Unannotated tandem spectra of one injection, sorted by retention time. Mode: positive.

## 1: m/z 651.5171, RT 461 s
mz[56.0404]=51 / mz[154.1241]=53 / mz[185.8701]=69 / mz[264.2651]=89 / mz[265.2698]=56 / mz[321.2401]=395 / mz[322.2462]=128 / mz[322.2816]=75 / mz[323.2587]=1000 / mz[324.2590]=198 / mz[324.3297]=63 / mz[342.6823]=52 / mz[349.2637]=53 / mz[350.3109]=58 / mz[351.2510]=511 / mz[352.2477]=83 / mz[353.2589]=96 / mz[473.3080]=68

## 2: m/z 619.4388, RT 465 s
mz[98.0384]=92 / mz[181.0770]=75 / mz[190.9446]=86 / mz[246.9228]=75 / mz[271.9702]=75 / mz[295.0707]=83 / mz[321.2388]=1000 / mz[322.2426]=178 / mz[324.2752]=76 / mz[331.9576]=164 / mz[349.9617]=108 / mz[415.9648]=101 / mz[455.9934]=106 / mz[475.9883]=169 / mz[477.9901]=314 / mz[540.0118]=247 / mz[558.0208]=112 / mz[619.4401]=142

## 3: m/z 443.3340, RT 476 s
mz[102.0947]=112 / mz[123.0821]=91 / mz[123.1174]=110 / mz[154.0621]=86 / mz[166.9898]=88 / mz[181.9608]=125 / mz[185.0738]=101 / mz[208.9234]=86 / mz[219.1273]=95 / mz[253.1337]=95 / mz[283.2656]=177 / mz[290.0929]=119 / mz[326.3081]=91 / mz[340.3178]=145 / mz[343.0350]=130 / mz[380.2623]=104 / mz[397.2955]=91 / mz[443.3345]=1000

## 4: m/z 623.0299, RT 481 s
mz[140.0767]=173 / mz[167.0154]=185 / mz[247.9295]=155 / mz[285.9500]=165 / mz[289.9996]=147 / mz[328.8588]=160 / mz[342.0378]=147 / mz[345.2363]=155 / mz[393.9656]=221 / mz[415.9799]=206 / mz[475.9927]=381 / mz[476.0309]=178 / mz[477.9972]=406 / mz[478.9831]=208 / mz[540.0058]=1000 / mz[558.0201]=157 / mz[621.4468]=175 / mz[623.0326]=502

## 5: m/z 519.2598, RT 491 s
mz[136.0502]=44 / mz[145.0212]=44 / mz[164.0590]=45 / mz[199.9061]=48 / mz[217.0197]=49 / mz[240.1449]=50 / mz[249.1520]=64 / mz[251.0417]=45 / mz[253.0611]=50 / mz[256.8222]=46 / mz[283.1136]=47 / mz[307.1107]=81 / mz[308.1543]=48 / mz[359.4185]=49 / mz[404.0400]=53 / mz[409.9190]=52 / mz[411.1474]=46 / mz[519.2596]=1000

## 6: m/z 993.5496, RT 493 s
mz[159.8398]=139 / mz[344.2296]=91 / mz[349.0817]=91 / mz[417.2447]=97 / mz[444.9940]=101 / mz[518.4565]=111 / mz[519.2603]=1000 / mz[519.4119]=109 / mz[520.2622]=491 / mz[520.3082]=165 / mz[521.2747]=211 / mz[522.2419]=105 / mz[523.4609]=93 / mz[536.2361]=129 / mz[595.3148]=107 / mz[747.5674]=119 / mz[955.0079]=163 / mz[959.1898]=95

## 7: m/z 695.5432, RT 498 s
mz[123.1199]=71 / mz[163.1084]=70 / mz[184.0911]=70 / mz[233.1550]=78 / mz[257.2497]=109 / mz[276.1039]=83 / mz[338.2845]=77 / mz[353.2672]=204 / mz[354.2700]=200 / mz[358.9030]=71 / mz[363.2468]=88 / mz[365.2677]=1000 / mz[366.2706]=367 / mz[399.2085]=79 / mz[551.5031]=269 / mz[552.5030]=76 / mz[693.3847]=109 / mz[693.4510]=78

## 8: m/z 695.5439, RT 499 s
mz[142.9500]=153 / mz[234.1757]=134 / mz[303.2677]=126 / mz[353.2653]=205 / mz[365.2687]=1000 / mz[365.3199]=196 / mz[366.2677]=410 / mz[380.2046]=155 / mz[519.2590]=129 / mz[551.4981]=155 / mz[552.5082]=193 / mz[557.4927]=126 / mz[578.5411]=143 / mz[635.3289]=126 / mz[691.4673]=131 / mz[692.4626]=231 / mz[693.3817]=126 / mz[693.4636]=146

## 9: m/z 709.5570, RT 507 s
mz[127.1375]=40 / mz[184.0718]=75 / mz[206.9340]=40 / mz[219.1763]=114 / mz[247.2383]=49 / mz[293.8426]=42 / mz[311.0992]=45 / mz[349.1626]=41 / mz[351.2607]=59 / mz[351.3128]=56 / mz[353.2668]=1000 / mz[354.2681]=345 / mz[359.2297]=42 / mz[370.7363]=45 / mz[379.2827]=788 / mz[380.2840]=211 / mz[381.2945]=81 / mz[565.5042]=42

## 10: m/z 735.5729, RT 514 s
mz[184.0734]=342 / mz[185.0759]=67 / mz[379.2812]=1000 / mz[380.2842]=226 / mz[381.2899]=66

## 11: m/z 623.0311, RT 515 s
mz[126.0574]=269 / mz[147.0527]=216 / mz[170.0997]=239 / mz[211.1245]=209 / mz[227.9962]=229 / mz[264.2849]=269 / mz[331.9615]=302 / mz[354.9929]=239 / mz[393.9788]=243 / mz[396.9433]=243 / mz[413.9744]=246 / mz[416.9479]=209 / mz[455.9916]=282 / mz[475.9953]=213 / mz[540.0057]=924 / mz[541.0157]=263 / mz[620.8566]=286 / mz[623.0331]=1000

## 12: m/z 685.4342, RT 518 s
mz[81.0671]=142 / mz[120.1578]=144 / mz[121.1032]=131 / mz[125.1328]=108 / mz[133.0848]=110 / mz[184.0747]=125 / mz[205.1623]=148 / mz[239.2371]=131 / mz[289.1019]=108 / mz[313.3018]=102 / mz[314.2666]=129 / mz[337.2866]=144 / mz[395.3132]=125 / mz[468.2481]=104 / mz[548.5266]=110 / mz[549.4908]=129 / mz[608.3934]=102 / mz[685.4366]=1000

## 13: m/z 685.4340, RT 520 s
mz[109.0983]=146 / mz[117.0900]=140 / mz[178.1016]=133 / mz[184.0774]=110 / mz[251.0540]=106 / mz[256.8192]=108 / mz[272.1213]=104 / mz[313.9954]=140 / mz[317.9671]=135 / mz[352.1895]=120 / mz[369.3603]=129 / mz[376.3229]=142 / mz[420.7804]=116 / mz[547.4753]=127 / mz[609.4157]=110 / mz[676.5518]=106 / mz[679.6939]=129 / mz[685.4319]=1000

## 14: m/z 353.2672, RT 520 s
mz[83.0841]=219 / mz[89.0378]=211 / mz[110.1077]=202 / mz[158.0546]=194 / mz[159.0697]=733 / mz[160.0986]=239 / mz[162.0488]=190 / mz[172.0726]=1000 / mz[173.0876]=308 / mz[174.0554]=219 / mz[184.0746]=445 / mz[186.0786]=186 / mz[211.9717]=267 / mz[214.1188]=178 / mz[223.1062]=300 / mz[229.1593]=178 / mz[256.2083]=186 / mz[265.2690]=178

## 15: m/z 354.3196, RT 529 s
mz[95.0950]=469 / mz[97.0296]=788 / mz[97.0472]=478 / mz[99.0609]=239 / mz[102.0890]=513 / mz[123.1155]=372 / mz[124.9975]=451 / mz[159.0668]=531 / mz[172.0771]=1000 / mz[173.0841]=611 / mz[184.0717]=451 / mz[241.2496]=434 / mz[264.2700]=531 / mz[270.1775]=203 / mz[294.2697]=407 / mz[319.2948]=531 / mz[324.3335]=434 / mz[346.3946]=292

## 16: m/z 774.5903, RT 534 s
mz[117.9629]=169 / mz[133.9002]=295 / mz[184.0750]=680 / mz[185.0687]=191 / mz[197.0079]=198 / mz[197.0805]=212 / mz[204.0876]=241 / mz[219.1764]=227 / mz[220.2089]=295 / mz[256.8161]=191 / mz[407.3196]=230 / mz[617.5184]=180 / mz[631.5519]=180 / mz[633.5778]=176 / mz[660.6236]=169 / mz[675.6289]=313 / mz[771.5200]=191 / mz[774.5887]=1000

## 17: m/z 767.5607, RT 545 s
mz[101.0722]=60 / mz[108.0895]=80 / mz[164.0068]=66 / mz[184.0714]=238 / mz[194.0892]=60 / mz[261.1636]=67 / mz[287.1855]=57 / mz[335.2601]=57 / mz[395.2771]=1000 / mz[395.3491]=107 / mz[396.2762]=386 / mz[402.2244]=65 / mz[413.8407]=59 / mz[483.3854]=63 / mz[609.3061]=56 / mz[711.5347]=62 / mz[765.4706]=96 / mz[767.5624]=71

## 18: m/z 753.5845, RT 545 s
mz[63.9026]=89 / mz[141.0857]=92 / mz[170.0324]=109 / mz[175.1324]=101 / mz[184.0753]=214 / mz[239.2434]=108 / mz[248.2024]=101 / mz[339.2904]=98 / mz[381.3027]=158 / mz[383.2167]=163 / mz[383.2485]=106 / mz[390.2628]=103 / mz[395.2762]=1000 / mz[395.3293]=119 / mz[396.2785]=193 / mz[402.8945]=119 / mz[513.4172]=100 / mz[711.4905]=90

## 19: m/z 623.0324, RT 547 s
mz[122.0018]=159 / mz[149.9571]=151 / mz[157.0995]=170 / mz[184.0710]=196 / mz[247.2480]=163 / mz[264.2708]=501 / mz[282.2811]=196 / mz[295.1427]=163 / mz[329.9597]=228 / mz[393.9721]=207 / mz[415.9731]=159 / mz[475.9892]=172 / mz[540.0055]=1000 / mz[540.0653]=196 / mz[541.0131]=189 / mz[558.0155]=191 / mz[621.4565]=186 / mz[623.0339]=753

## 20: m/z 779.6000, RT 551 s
mz[146.9804]=143 / mz[155.0173]=88 / mz[184.0729]=254 / mz[198.9657]=83 / mz[273.2012]=80 / mz[343.1568]=84 / mz[373.9243]=93 / mz[381.2951]=223 / mz[382.3015]=129 / mz[421.2924]=1000 / mz[421.3636]=88 / mz[422.2971]=181 / mz[438.0224]=80 / mz[481.2547]=77 / mz[608.3738]=70 / mz[661.6121]=85 / mz[683.5862]=105 / mz[742.8998]=79

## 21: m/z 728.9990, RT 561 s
mz[124.0876]=84 / mz[138.0514]=86 / mz[157.1216]=99 / mz[184.0736]=265 / mz[186.1224]=94 / mz[193.1043]=77 / mz[203.1314]=88 / mz[244.1648]=105 / mz[260.1619]=157 / mz[391.7245]=81 / mz[447.2864]=126 / mz[589.5234]=177 / mz[590.5194]=108 / mz[591.5292]=189 / mz[685.4337]=1000 / mz[686.4375]=456 / mz[687.4445]=108 / mz[728.9894]=115

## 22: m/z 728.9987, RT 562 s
mz[117.0918]=140 / mz[175.1317]=222 / mz[184.0750]=199 / mz[186.1242]=222 / mz[187.1292]=74 / mz[233.1801]=73 / mz[362.1176]=72 / mz[379.2432]=74 / mz[565.4047]=73 / mz[589.5156]=92 / mz[590.5212]=91 / mz[591.5309]=200 / mz[591.5872]=77 / mz[685.4355]=1000 / mz[686.4403]=501 / mz[687.4467]=120 / mz[726.5206]=77 / mz[728.9970]=238

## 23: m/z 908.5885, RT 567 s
mz[124.0921]=121 / mz[144.0757]=125 / mz[162.0777]=411 / mz[163.0828]=246 / mz[242.2800]=203 / mz[243.2912]=140 / mz[245.1831]=123 / mz[246.1677]=111 / mz[283.0216]=115 / mz[305.9826]=196 / mz[311.2577]=142 / mz[523.4286]=115 / mz[531.2436]=127 / mz[575.5019]=1000 / mz[576.5034]=298 / mz[577.5249]=253 / mz[578.5196]=113 / mz[853.6737]=161

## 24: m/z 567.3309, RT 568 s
mz[87.0421]=115 / mz[157.1008]=502 / mz[163.1096]=193 / mz[209.2082]=126 / mz[216.8969]=119 / mz[219.1700]=229 / mz[264.2626]=139 / mz[281.7340]=112 / mz[282.2837]=258 / mz[291.1172]=131 / mz[307.2021]=358 / mz[310.3117]=258 / mz[327.3295]=141 / mz[363.2672]=1000 / mz[511.2649]=220 / mz[512.2728]=174 / mz[513.3090]=108 / mz[567.3324]=177

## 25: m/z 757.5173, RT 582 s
mz[67.9271]=76 / mz[117.0909]=114 / mz[175.1328]=66 / mz[184.0731]=1000 / mz[186.1266]=72 / mz[200.1281]=69 / mz[215.1437]=111 / mz[225.0699]=71 / mz[262.2019]=67 / mz[343.2486]=62 / mz[356.4323]=67 / mz[365.1771]=60 / mz[487.3788]=64 / mz[507.3898]=62 / mz[655.6149]=63 / mz[744.2762]=63 / mz[753.5574]=65 / mz[757.5104]=90

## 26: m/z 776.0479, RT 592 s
mz[99.0805]=560 / mz[101.1070]=163 / mz[117.0909]=1000 / mz[133.0871]=183 / mz[157.1047]=180 / mz[175.1366]=315 / mz[184.0742]=575 / mz[186.1249]=507 / mz[216.1481]=298 / mz[233.1792]=558 / mz[234.1726]=320 / mz[252.1452]=183 / mz[260.1622]=204 / mz[291.2184]=204 / mz[291.2624]=185 / mz[292.2208]=197 / mz[660.5927]=209 / mz[773.5823]=353

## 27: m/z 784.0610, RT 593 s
mz[110.9288]=120 / mz[115.0746]=150 / mz[117.0911]=419 / mz[175.1314]=245 / mz[175.1686]=144 / mz[184.0724]=1000 / mz[186.1235]=214 / mz[203.1286]=208 / mz[215.1463]=262 / mz[233.1719]=250 / mz[242.1835]=150 / mz[291.2201]=326 / mz[293.2053]=144 / mz[302.2090]=152 / mz[429.2754]=140 / mz[663.4419]=133 / mz[781.5682]=133 / mz[782.5606]=221

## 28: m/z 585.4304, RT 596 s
mz[95.0871]=141 / mz[141.1613]=141 / mz[149.0846]=146 / mz[173.0954]=160 / mz[175.1534]=167 / mz[203.1418]=165 / mz[219.1742]=750 / mz[220.1815]=174 / mz[249.1259]=165 / mz[276.1433]=165 / mz[293.1859]=136 / mz[355.2591]=143 / mz[379.2664]=329 / mz[531.3813]=172 / mz[547.0344]=169 / mz[582.3517]=141 / mz[583.4038]=222 / mz[585.4300]=1000

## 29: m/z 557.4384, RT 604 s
mz[109.0990]=107 / mz[110.9246]=87 / mz[123.1185]=102 / mz[125.0949]=93 / mz[133.1030]=112 / mz[170.0658]=103 / mz[265.2686]=146 / mz[287.2658]=104 / mz[287.7883]=99 / mz[300.2906]=85 / mz[301.2835]=99 / mz[329.6560]=91 / mz[461.1386]=87 / mz[476.1394]=87 / mz[507.3761]=90 / mz[539.4388]=96 / mz[555.4500]=84 / mz[557.4355]=1000

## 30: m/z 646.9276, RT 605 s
mz[95.9767]=134 / mz[157.1190]=108 / mz[158.1303]=112 / mz[206.1416]=217 / mz[236.1629]=129 / mz[252.2836]=118 / mz[262.2532]=118 / mz[264.2680]=1000 / mz[266.2723]=180 / mz[282.2811]=362 / mz[286.1753]=138 / mz[585.5084]=114 / mz[626.4207]=158 / mz[630.6159]=189 / mz[631.6054]=114 / mz[632.6398]=149 / mz[643.4273]=108 / mz[644.5906]=121

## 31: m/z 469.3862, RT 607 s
mz[107.0811]=72 / mz[135.1173]=77 / mz[138.1355]=57 / mz[167.0925]=65 / mz[205.1735]=65 / mz[212.2378]=66 / mz[232.1357]=62 / mz[239.1477]=78 / mz[275.1165]=60 / mz[283.2639]=59 / mz[339.7221]=62 / mz[406.8296]=59 / mz[429.3165]=62 / mz[438.4631]=64 / mz[451.3701]=64 / mz[467.3298]=63 / mz[467.3745]=60 / mz[469.3876]=1000

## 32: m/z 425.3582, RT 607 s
mz[140.0721]=130 / mz[142.1642]=113 / mz[149.1353]=97 / mz[175.1452]=111 / mz[179.0657]=107 / mz[199.1472]=122 / mz[202.1042]=122 / mz[207.0685]=124 / mz[211.1099]=103 / mz[236.0530]=168 / mz[237.1874]=116 / mz[243.1731]=107 / mz[310.3109]=105 / mz[311.0852]=122 / mz[368.3825]=101 / mz[407.3711]=101 / mz[410.3737]=99 / mz[425.3583]=1000

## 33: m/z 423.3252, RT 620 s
mz[89.0567]=99 / mz[93.0684]=136 / mz[105.0709]=128 / mz[109.0984]=124 / mz[133.1124]=126 / mz[139.0766]=103 / mz[147.1179]=148 / mz[183.0246]=114 / mz[190.0945]=101 / mz[203.1799]=118 / mz[251.0873]=128 / mz[274.1881]=116 / mz[293.1690]=101 / mz[296.9592]=126 / mz[407.3016]=172 / mz[408.2979]=150 / mz[420.3405]=110 / mz[423.3246]=1000

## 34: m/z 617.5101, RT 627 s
mz[115.0938]=508 / mz[135.1243]=460 / mz[171.0160]=476 / mz[198.0779]=428 / mz[262.2535]=452 / mz[264.2743]=714 / mz[294.1770]=484 / mz[305.2718]=444 / mz[332.3181]=556 / mz[364.8127]=603 / mz[477.9919]=603 / mz[490.2886]=587 / mz[540.0085]=500 / mz[559.5095]=556 / mz[573.3635]=1000 / mz[574.3524]=460 / mz[615.4936]=516 / mz[615.5825]=937

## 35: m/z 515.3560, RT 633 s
mz[95.0887]=132 / mz[98.9872]=137 / mz[111.1234]=200 / mz[135.1171]=105 / mz[173.1330]=113 / mz[191.0680]=111 / mz[200.0350]=99 / mz[233.2239]=139 / mz[236.2726]=118 / mz[256.2702]=168 / mz[274.2727]=116 / mz[276.9954]=99 / mz[283.2735]=132 / mz[289.2162]=149 / mz[318.8069]=99 / mz[483.3402]=122 / mz[513.4210]=177 / mz[515.3536]=1000

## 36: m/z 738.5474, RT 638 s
mz[131.0312]=78 / mz[164.0071]=268 / mz[184.0772]=85 / mz[269.1748]=73 / mz[288.1964]=76 / mz[311.1697]=76 / mz[576.5026]=73 / mz[577.5151]=76 / mz[578.5112]=101 / mz[619.5273]=69 / mz[695.4674]=82 / mz[698.4736]=66 / mz[701.9136]=81 / mz[734.9943]=78 / mz[735.4523]=100 / mz[736.4467]=69 / mz[736.4830]=238 / mz[738.5483]=1000

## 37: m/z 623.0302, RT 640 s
mz[99.0804]=109 / mz[107.0852]=127 / mz[109.1065]=105 / mz[126.1019]=151 / mz[150.1274]=105 / mz[197.0746]=114 / mz[212.7710]=111 / mz[251.1923]=113 / mz[264.2668]=1000 / mz[265.2661]=114 / mz[282.2789]=133 / mz[435.9857]=136 / mz[567.3238]=154 / mz[604.5988]=178 / mz[605.6093]=114 / mz[620.3671]=229 / mz[621.4249]=107 / mz[623.0320]=737

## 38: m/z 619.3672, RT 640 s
mz[109.1019]=338 / mz[214.9920]=260 / mz[242.2719]=297 / mz[263.2619]=265 / mz[264.2685]=950 / mz[268.9462]=274 / mz[269.9382]=288 / mz[281.9739]=279 / mz[313.2733]=379 / mz[327.2783]=260 / mz[331.9519]=644 / mz[340.3566]=260 / mz[415.9716]=338 / mz[477.9942]=425 / mz[515.2467]=269 / mz[540.0054]=589 / mz[559.5095]=448 / mz[619.3631]=1000

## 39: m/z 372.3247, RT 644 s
mz[99.0091]=167 / mz[124.0853]=142 / mz[134.0587]=98 / mz[146.0658]=156 / mz[147.0308]=169 / mz[156.1341]=111 / mz[175.0820]=122 / mz[185.0710]=144 / mz[188.0958]=124 / mz[203.0520]=118 / mz[216.1097]=98 / mz[300.1941]=100 / mz[300.8523]=100 / mz[325.3392]=102 / mz[356.2915]=104 / mz[370.2808]=160 / mz[370.3139]=164 / mz[372.3239]=1000

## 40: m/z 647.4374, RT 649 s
mz[175.0086]=78 / mz[175.1295]=85 / mz[219.8607]=81 / mz[237.1906]=80 / mz[262.2555]=122 / mz[264.1562]=92 / mz[264.2683]=1000 / mz[280.2643]=122 / mz[282.2803]=256 / mz[283.2783]=106 / mz[291.0452]=92 / mz[339.7589]=87 / mz[496.3195]=94 / mz[520.4355]=100 / mz[612.6368]=78 / mz[644.5097]=114 / mz[645.4464]=76 / mz[647.4313]=140

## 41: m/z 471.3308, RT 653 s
mz[79.0555]=155 / mz[174.1366]=119 / mz[190.0367]=105 / mz[240.1850]=124 / mz[301.2079]=152 / mz[310.8016]=121 / mz[311.0785]=105 / mz[318.7863]=109 / mz[327.2139]=119 / mz[343.2231]=105 / mz[353.3318]=164 / mz[358.3152]=150 / mz[366.3672]=109 / mz[413.2381]=152 / mz[468.4847]=126 / mz[469.3569]=269 / mz[469.4139]=117 / mz[471.3349]=1000

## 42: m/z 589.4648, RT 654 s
mz[94.0683]=113 / mz[124.0878]=110 / mz[137.1306]=104 / mz[165.0920]=125 / mz[175.1376]=97 / mz[180.8767]=113 / mz[185.1606]=115 / mz[235.1624]=104 / mz[264.2625]=110 / mz[309.3228]=128 / mz[311.0507]=113 / mz[334.2236]=97 / mz[483.5169]=97 / mz[508.4612]=104 / mz[551.4173]=100 / mz[569.5637]=104 / mz[586.5008]=110 / mz[587.5485]=1000

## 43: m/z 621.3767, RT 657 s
mz[105.9957]=219 / mz[262.2467]=207 / mz[264.2686]=1000 / mz[282.2768]=392 / mz[313.1812]=223 / mz[362.3131]=361 / mz[393.9897]=182 / mz[455.9898]=295 / mz[474.8778]=210 / mz[477.9807]=198 / mz[540.0049]=699 / mz[553.3971]=411 / mz[554.3942]=342 / mz[616.0209]=204 / mz[618.5002]=210 / mz[618.6055]=307 / mz[619.3663]=667 / mz[619.4371]=248

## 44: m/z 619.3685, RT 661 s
mz[87.0440]=253 / mz[123.0535]=249 / mz[137.0607]=236 / mz[264.2673]=897 / mz[264.3017]=318 / mz[363.3079]=245 / mz[380.3183]=288 / mz[393.9706]=253 / mz[395.9656]=425 / mz[455.9954]=236 / mz[553.3867]=240 / mz[557.4878]=266 / mz[558.0029]=549 / mz[558.1122]=236 / mz[615.5829]=369 / mz[617.3399]=318 / mz[617.4264]=369 / mz[619.3657]=1000

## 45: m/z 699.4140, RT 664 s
mz[101.0573]=65 / mz[115.1089]=75 / mz[200.1202]=91 / mz[205.0827]=65 / mz[264.2655]=96 / mz[291.2233]=170 / mz[315.2296]=70 / mz[347.1418]=73 / mz[433.5328]=70 / mz[447.2948]=68 / mz[463.3619]=90 / mz[508.3402]=74 / mz[614.0406]=73 / mz[645.3666]=126 / mz[646.3594]=66 / mz[670.5316]=86 / mz[692.1212]=84 / mz[699.4126]=1000

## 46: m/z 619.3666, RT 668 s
mz[97.0980]=257 / mz[117.0879]=261 / mz[154.8033]=322 / mz[228.0863]=252 / mz[248.9545]=244 / mz[253.2795]=283 / mz[264.2691]=557 / mz[385.3030]=257 / mz[476.1010]=265 / mz[490.3152]=252 / mz[540.0078]=387 / mz[558.0182]=344 / mz[559.5221]=309 / mz[573.3593]=443 / mz[592.7126]=291 / mz[617.4181]=248 / mz[617.4615]=313 / mz[619.3658]=1000

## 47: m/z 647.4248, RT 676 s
mz[87.0455]=128 / mz[96.0778]=119 / mz[99.0821]=110 / mz[117.0918]=108 / mz[235.1279]=116 / mz[250.2515]=128 / mz[262.2430]=132 / mz[263.2451]=117 / mz[264.2679]=1000 / mz[274.3317]=112 / mz[282.2820]=442 / mz[349.3402]=130 / mz[361.1493]=108 / mz[482.2478]=108 / mz[586.5273]=110 / mz[591.2016]=116 / mz[591.3595]=126 / mz[592.3525]=112

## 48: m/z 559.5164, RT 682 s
mz[87.0445]=382 / mz[209.1853]=299 / mz[261.0866]=270 / mz[277.1783]=260 / mz[289.2510]=274 / mz[311.2997]=255 / mz[315.1979]=348 / mz[316.0314]=260 / mz[342.1783]=304 / mz[359.3963]=333 / mz[367.1366]=260 / mz[457.2826]=274 / mz[515.3169]=760 / mz[515.4057]=279 / mz[516.3136]=260 / mz[540.5348]=289 / mz[557.4877]=255 / mz[559.5113]=1000

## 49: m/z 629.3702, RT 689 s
mz[117.0917]=60 / mz[161.1006]=72 / mz[195.1144]=75 / mz[197.1187]=57 / mz[198.2450]=74 / mz[211.0833]=66 / mz[250.9554]=60 / mz[263.1612]=65 / mz[269.2357]=80 / mz[317.2111]=60 / mz[336.2020]=61 / mz[337.2890]=81 / mz[351.2561]=55 / mz[501.8110]=56 / mz[515.2905]=63 / mz[565.5074]=65 / mz[609.3329]=82 / mz[629.3699]=1000

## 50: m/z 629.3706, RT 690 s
mz[115.0786]=65 / mz[130.1290]=53 / mz[146.0992]=50 / mz[157.0045]=54 / mz[227.1050]=50 / mz[247.0567]=53 / mz[265.2024]=63 / mz[331.2021]=65 / mz[401.0041]=68 / mz[441.2014]=45 / mz[496.2564]=44 / mz[563.6235]=53 / mz[569.3151]=66 / mz[586.4074]=49 / mz[609.4759]=46 / mz[626.3850]=47 / mz[627.2510]=55 / mz[629.3729]=1000

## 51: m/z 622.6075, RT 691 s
mz[216.9226]=244 / mz[264.2683]=1000 / mz[265.2650]=508 / mz[266.2793]=244 / mz[282.2797]=233 / mz[439.2007]=323 / mz[441.2181]=350 / mz[480.3990]=252 / mz[495.2641]=654 / mz[498.0159]=233 / mz[551.3246]=331 / mz[558.0146]=297 / mz[573.3636]=241 / mz[576.3755]=267 / mz[580.4440]=244 / mz[606.3538]=241 / mz[607.3857]=481 / mz[620.3685]=353

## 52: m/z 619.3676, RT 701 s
mz[87.0420]=258 / mz[117.0920]=262 / mz[172.1329]=232 / mz[175.1373]=218 / mz[179.1759]=210 / mz[211.2080]=247 / mz[237.9718]=214 / mz[259.1688]=207 / mz[264.2670]=675 / mz[265.2913]=292 / mz[273.1976]=214 / mz[282.2774]=207 / mz[288.9732]=214 / mz[291.9409]=210 / mz[539.9872]=214 / mz[541.0190]=214 / mz[616.6134]=299 / mz[619.3615]=1000

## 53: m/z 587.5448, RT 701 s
mz[101.0569]=102 / mz[117.0877]=104 / mz[282.1542]=108 / mz[361.2067]=104 / mz[362.1977]=108 / mz[375.1780]=104 / mz[397.9137]=104 / mz[418.2462]=233 / mz[459.3262]=147 / mz[474.3127]=1000 / mz[474.3713]=118 / mz[474.9950]=120 / mz[475.3174]=157 / mz[487.4049]=116 / mz[530.3755]=122 / mz[531.3765]=175 / mz[532.3798]=102 / mz[587.5504]=524

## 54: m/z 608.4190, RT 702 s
mz[93.0683]=57 / mz[99.0785]=49 / mz[145.0826]=46 / mz[156.1442]=51 / mz[264.2738]=76 / mz[280.2690]=53 / mz[337.0566]=46 / mz[349.3041]=52 / mz[407.0701]=49 / mz[429.2962]=49 / mz[431.3539]=49 / mz[453.2291]=50 / mz[487.0192]=54 / mz[488.4153]=50 / mz[528.7675]=48 / mz[560.6085]=58 / mz[588.3841]=82 / mz[608.4205]=1000

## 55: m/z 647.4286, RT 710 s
mz[149.1351]=127 / mz[193.1205]=125 / mz[252.2643]=136 / mz[264.2667]=348 / mz[265.2701]=233 / mz[282.2731]=201 / mz[445.2776]=138 / mz[535.3362]=147 / mz[576.4932]=294 / mz[577.4999]=218 / mz[578.5069]=441 / mz[578.5443]=134 / mz[592.3846]=143 / mz[606.7749]=134 / mz[608.4185]=1000 / mz[609.4247]=603 / mz[610.4296]=289 / mz[647.4310]=292

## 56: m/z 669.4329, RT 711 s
mz[87.0427]=143 / mz[89.0601]=137 / mz[162.9072]=139 / mz[203.1297]=146 / mz[216.1620]=108 / mz[229.1435]=157 / mz[234.1354]=137 / mz[252.8802]=117 / mz[267.2272]=170 / mz[273.1281]=102 / mz[301.1450]=102 / mz[302.1565]=135 / mz[417.2471]=146 / mz[423.2619]=157 / mz[636.1740]=115 / mz[667.4031]=128 / mz[667.5695]=130 / mz[669.4382]=1000

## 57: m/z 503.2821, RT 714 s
mz[105.0729]=138 / mz[128.0089]=176 / mz[133.1101]=191 / mz[203.0467]=176 / mz[221.1154]=169 / mz[235.1715]=198 / mz[269.2760]=191 / mz[329.3138]=179 / mz[387.9889]=166 / mz[389.3287]=151 / mz[399.2637]=147 / mz[443.3348]=194 / mz[456.4005]=169 / mz[457.2800]=395 / mz[482.2715]=235 / mz[501.1410]=169 / mz[501.3428]=144 / mz[503.2838]=1000

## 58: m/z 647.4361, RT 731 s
mz[175.1335]=118 / mz[186.1207]=108 / mz[233.1792]=118 / mz[255.2417]=90 / mz[262.1251]=101 / mz[263.7626]=161 / mz[264.2673]=1000 / mz[265.0167]=109 / mz[266.2770]=108 / mz[282.2804]=361 / mz[284.2724]=94 / mz[351.7273]=113 / mz[539.3339]=101 / mz[588.5681]=90 / mz[591.4894]=94 / mz[644.4560]=94 / mz[645.6385]=95 / mz[647.4301]=260

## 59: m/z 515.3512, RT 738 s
mz[102.1067]=115 / mz[235.2504]=99 / mz[256.2616]=107 / mz[257.2663]=155 / mz[281.8304]=101 / mz[283.2672]=105 / mz[284.2751]=126 / mz[306.9966]=101 / mz[402.2516]=101 / mz[436.1351]=111 / mz[441.8034]=95 / mz[469.3052]=101 / mz[481.3151]=95 / mz[499.4905]=132 / mz[513.1956]=105 / mz[513.4135]=130 / mz[513.5032]=126 / mz[515.3531]=1000

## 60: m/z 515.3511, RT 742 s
mz[104.0118]=122 / mz[139.0717]=171 / mz[161.1289]=122 / mz[216.9202]=131 / mz[220.2087]=171 / mz[256.2645]=122 / mz[283.2586]=185 / mz[284.8119]=141 / mz[299.2411]=160 / mz[318.7969]=150 / mz[337.8144]=167 / mz[347.3415]=141 / mz[399.2197]=143 / mz[469.3085]=218 / mz[471.2466]=148 / mz[500.4866]=124 / mz[513.4146]=127 / mz[515.3568]=1000

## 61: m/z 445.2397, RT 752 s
mz[83.0949]=278 / mz[101.0689]=130 / mz[112.9943]=256 / mz[149.0285]=198 / mz[200.9867]=161 / mz[215.1261]=216 / mz[233.0634]=201 / mz[244.7348]=185 / mz[279.0641]=151 / mz[311.0081]=210 / mz[316.2393]=145 / mz[341.1953]=250 / mz[353.2381]=133 / mz[399.2403]=626 / mz[399.3068]=136 / mz[400.2383]=151 / mz[443.3104]=133 / mz[445.2427]=1000

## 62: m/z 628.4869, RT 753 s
mz[123.9437]=150 / mz[223.0643]=104 / mz[226.9598]=127 / mz[264.2595]=99 / mz[368.2527]=120 / mz[397.3826]=125 / mz[418.9795]=114 / mz[513.2678]=131 / mz[559.4769]=120 / mz[560.4981]=1000 / mz[560.5638]=171 / mz[561.5020]=639 / mz[562.5112]=152 / mz[569.7430]=131 / mz[571.9800]=114 / mz[588.4608]=131 / mz[625.3123]=114 / mz[625.4063]=180

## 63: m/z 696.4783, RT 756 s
mz[99.0804]=146 / mz[196.0657]=119 / mz[197.1137]=104 / mz[311.2992]=179 / mz[312.3171]=106 / mz[379.3519]=106 / mz[461.3992]=106 / mz[462.3391]=112 / mz[493.5597]=129 / mz[551.5192]=129 / mz[560.5015]=1000 / mz[561.5085]=310 / mz[562.5081]=229 / mz[584.4653]=106 / mz[593.3801]=114 / mz[635.0026]=104 / mz[694.7269]=110 / mz[696.4885]=116

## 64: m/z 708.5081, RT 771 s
mz[100.1218]=130 / mz[203.1312]=150 / mz[383.1343]=147 / mz[410.4257]=128 / mz[439.1912]=140 / mz[495.2609]=725 / mz[496.2686]=229 / mz[497.2758]=135 / mz[551.3274]=1000 / mz[552.3315]=309 / mz[559.5258]=123 / mz[591.5990]=133 / mz[592.4938]=152 / mz[607.3889]=645 / mz[608.3847]=486 / mz[663.4542]=280 / mz[664.4523]=261 / mz[665.4579]=210

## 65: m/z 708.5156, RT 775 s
mz[175.1332]=61 / mz[439.2037]=82 / mz[495.2681]=428 / mz[496.2697]=84 / mz[497.2780]=70 / mz[545.3636]=47 / mz[551.3295]=451 / mz[552.3337]=170 / mz[553.3423]=87 / mz[607.2792]=53 / mz[607.3967]=1000 / mz[608.4025]=189 / mz[609.3957]=79 / mz[663.4562]=508 / mz[664.4657]=247 / mz[665.4659]=70 / mz[704.9595]=50 / mz[705.5613]=48

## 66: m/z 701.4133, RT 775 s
mz[145.0164]=104 / mz[157.1228]=147 / mz[184.0721]=97 / mz[185.0831]=123 / mz[423.2654]=97 / mz[475.2906]=143 / mz[495.2556]=104 / mz[560.4941]=95 / mz[603.5229]=104 / mz[607.4000]=151 / mz[630.5212]=117 / mz[685.4610]=95 / mz[686.4150]=99 / mz[692.4016]=108 / mz[698.8608]=99 / mz[698.9354]=160 / mz[699.6178]=104 / mz[701.4147]=1000

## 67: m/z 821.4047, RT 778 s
mz[87.0438]=89 / mz[156.1340]=92 / mz[162.1042]=164 / mz[200.1167]=112 / mz[220.0845]=94 / mz[229.1498]=134 / mz[287.6837]=92 / mz[302.7550]=87 / mz[435.1848]=87 / mz[522.5822]=87 / mz[685.4356]=1000 / mz[686.4388]=483 / mz[687.4479]=138 / mz[713.4988]=89 / mz[726.5029]=84 / mz[729.4850]=91 / mz[737.9818]=98 / mz[818.5712]=92

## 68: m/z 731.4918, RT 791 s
mz[95.0830]=166 / mz[109.1043]=170 / mz[184.0735]=1000 / mz[216.9240]=315 / mz[242.9267]=156 / mz[322.3043]=138 / mz[353.3053]=217 / mz[396.9386]=147 / mz[486.9659]=154 / mz[504.5141]=135 / mz[589.5175]=170 / mz[591.5367]=571 / mz[592.5391]=387 / mz[593.5406]=240 / mz[660.4686]=140 / mz[686.4385]=469 / mz[687.4429]=431 / mz[688.4485]=256

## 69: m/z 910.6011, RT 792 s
mz[96.0449]=100 / mz[124.0870]=667 / mz[125.0912]=178 / mz[127.0388]=105 / mz[144.0630]=110 / mz[162.0777]=290 / mz[216.9211]=104 / mz[226.9534]=259 / mz[242.2834]=178 / mz[246.2390]=117 / mz[247.1669]=1000 / mz[248.1706]=296 / mz[249.2426]=126 / mz[292.9095]=118 / mz[339.8574]=113 / mz[471.2287]=113 / mz[576.5170]=117 / mz[577.5207]=275

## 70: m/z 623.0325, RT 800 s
mz[188.9229]=351 / mz[226.0402]=287 / mz[238.9111]=252 / mz[250.9026]=327 / mz[266.9289]=401 / mz[289.9541]=272 / mz[334.9685]=282 / mz[341.3031]=257 / mz[355.2885]=282 / mz[415.9791]=267 / mz[443.3635]=297 / mz[456.0028]=510 / mz[477.9888]=738 / mz[540.0039]=901 / mz[540.0810]=332 / mz[541.0195]=277 / mz[558.0209]=702 / mz[623.0312]=1000

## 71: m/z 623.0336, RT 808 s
mz[93.0721]=160 / mz[104.1091]=162 / mz[113.9684]=176 / mz[175.9012]=176 / mz[291.9411]=153 / mz[292.9167]=160 / mz[373.9649]=169 / mz[413.9730]=259 / mz[415.9723]=212 / mz[416.0045]=221 / mz[455.9961]=212 / mz[475.9878]=270 / mz[477.9899]=426 / mz[536.7003]=187 / mz[540.0057]=746 / mz[540.7004]=155 / mz[558.0129]=255 / mz[623.0306]=1000

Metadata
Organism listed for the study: Homo sapiens
MS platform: maXis
Preparation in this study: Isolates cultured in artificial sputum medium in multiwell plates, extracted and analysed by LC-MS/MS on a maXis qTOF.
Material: culture
Medium: artificial sputum medium
Dataset: CF Strains ASM Media
